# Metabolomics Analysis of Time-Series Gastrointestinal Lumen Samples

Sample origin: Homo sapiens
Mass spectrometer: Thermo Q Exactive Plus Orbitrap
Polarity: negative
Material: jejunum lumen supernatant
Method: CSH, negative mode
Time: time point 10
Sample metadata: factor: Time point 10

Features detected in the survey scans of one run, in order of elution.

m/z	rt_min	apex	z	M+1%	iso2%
455.2118	2.61	9.2e5	-	-	-
369.2392	2.62	7.0e5	-	-	-
445.2527	2.63	8.0e5	-	-	-
439.2357	2.63	3.7e5	-	-	-
212.0923	2.64	3.2e5	-	-	-
693.3935	2.64	1.2e5	-	-	-
655.4192	2.65	9.0e5	1	42	-
212.1268	2.65	7.7e5	-	-	-
256.2352	2.65	7.1e5	-	-	-
691.3964	2.65	5.0e5	-	-	-
205.1583	2.65	3.1e5	-	-	-
156.9958	2.65	1.9e5	-	-	-
176.9476	2.66	4.2e5	-	-	-
137.0258	2.66	4.0e5	-	-	-
184.0420	2.66	2.3e5	-	-	-
212.9262	2.66	2.0e5	-	-	-
211.2255	2.66	1.9e5	-	-	-
234.9195	2.66	1.6e5	-	-	-
155.9453	2.66	1.2e5	-	-	-
174.9521	2.66	6.5e5	-	-	-
212.0583	2.66	6.1e5	-	-	-
173.9558	2.66	2.2e5	-	-	-
280.2353	2.66	2.0e5	-	-	-
142.0186	2.67	2.7e5	-	-	-
212.0890	2.68	7.6e5	-	-	-
157.1217	2.68	4.1e5	-	-	-
505.3731	2.68	3.2e5	-	-	-
378.2738	2.68	2.6e5	-	-	-
135.0342	2.68	2.5e5	-	-	-
210.0582	2.68	2.1e5	-	-	-
202.9858	2.68	2.0e5	-	-	-
246.9800	2.68	1.9e5	-	-	-
171.1374	2.69	1.2e5	-	-	-
625.5387	2.69	6.5e5	-	-	-
395.2639	2.69	5.0e5	-	-	-
391.4049	2.69	2.7e5	-	-	-
304.2087	2.71	7.5e5	-	-	-
254.9597	2.71	6.1e5	-	-	-
126.9996	2.71	4.8e5	-	-	-
325.1830	2.71	2.3e5	-	-	-
659.5232	2.73	5.4e5	-	-	-
212.0583	2.73	6.3e5	-	-	-
421.2932	2.74	3.3e5	-	-	-
304.2116	2.75	5.2e5	-	-	-
244.0633	2.75	3.6e5	-	-	-
358.1493	2.75	3.5e5	-	-	-
212.0924	2.75	3.8e5	-	-	-
212.0514	2.75	2.5e5	-	-	-
176.9477	2.76	3.5e5	-	-	-
198.0579	2.76	2.2e5	-	-	-
215.0086	2.76	1.8e5	-	-	-
156.9957	2.76	1.8e5	-	-	-
116.9268	2.76	1.6e5	-	-	-
173.9559	2.77	2.3e5	-	-	-
171.1012	2.77	2.1e5	-	-	-
547.3059	2.78	5.8e5	1	34	-
639.2677	2.78	5.8e5	-	-	-
210.9302	2.78	2.9e5	-	-	-
212.0549	2.78	2.7e5	-	-	-
137.0259	2.78	2.5e5	-	-	-
641.2644	2.78	2.1e5	-	-	-
155.9453	2.78	1.6e5	-	-	-
116.5763	2.78	1.5e5	-	-	-
310.9009	2.78	1.5e5	-	-	-
166.0313	2.78	1.3e5	-	-	-
220.0187	2.78	1.3e5	-	-	-
208.9333	2.78	5.1e5	-	-	-
116.3254	2.78	4.9e5	-	-	-
135.0342	2.78	2.7e5	-	-	-
116.3280	2.78	2.4e5	-	-	-
232.9779	2.78	2.3e5	-	-	-
215.0032	2.78	1.8e5	-	-	-
284.2663	2.78	1.5e5	-	-	-
210.0581	2.78	1.5e5	-	-	-
292.8903	2.78	1.5e5	-	-	-
335.0761	2.78	1.4e5	-	-	-
174.9522	2.79	5.5e5	-	-	-
205.1583	2.79	2.5e5	-	-	-
212.9260	2.79	2.2e5	-	-	-
163.1112	2.79	1.9e5	-	-	-
211.2260	2.79	1.9e5	-	-	-
234.9196	2.79	1.7e5	-	-	-
377.2716	2.80	1.1e6	-	-	-
403.2505	2.80	2.7e5	-	-	-
433.3337	2.80	1.8e5	-	-	-
213.0192	2.80	1.3e5	-	-	-
358.1495	2.81	4.0e5	-	-	-
673.3910	2.81	3.7e5	-	-	-
184.0420	2.81	2.8e5	-	-	-
142.0187	2.81	2.5e5	-	-	-
139.0054	2.81	7.6e5	-	-	-
234.9743	2.81	4.5e5	-	-	-
389.2665	2.81	3.0e5	-	-	-
293.1747	2.83	1.0e6	-	-	-
304.2076	2.83	7.4e5	-	-	-
314.9264	2.83	5.0e5	-	-	-
304.2132	2.83	2.7e5	-	-	-
711.5757	2.84	1.1e6	-	-	-
417.6426	2.84	1.0e6	-	-	-
412.9858	2.84	1.0e6	-	-	-
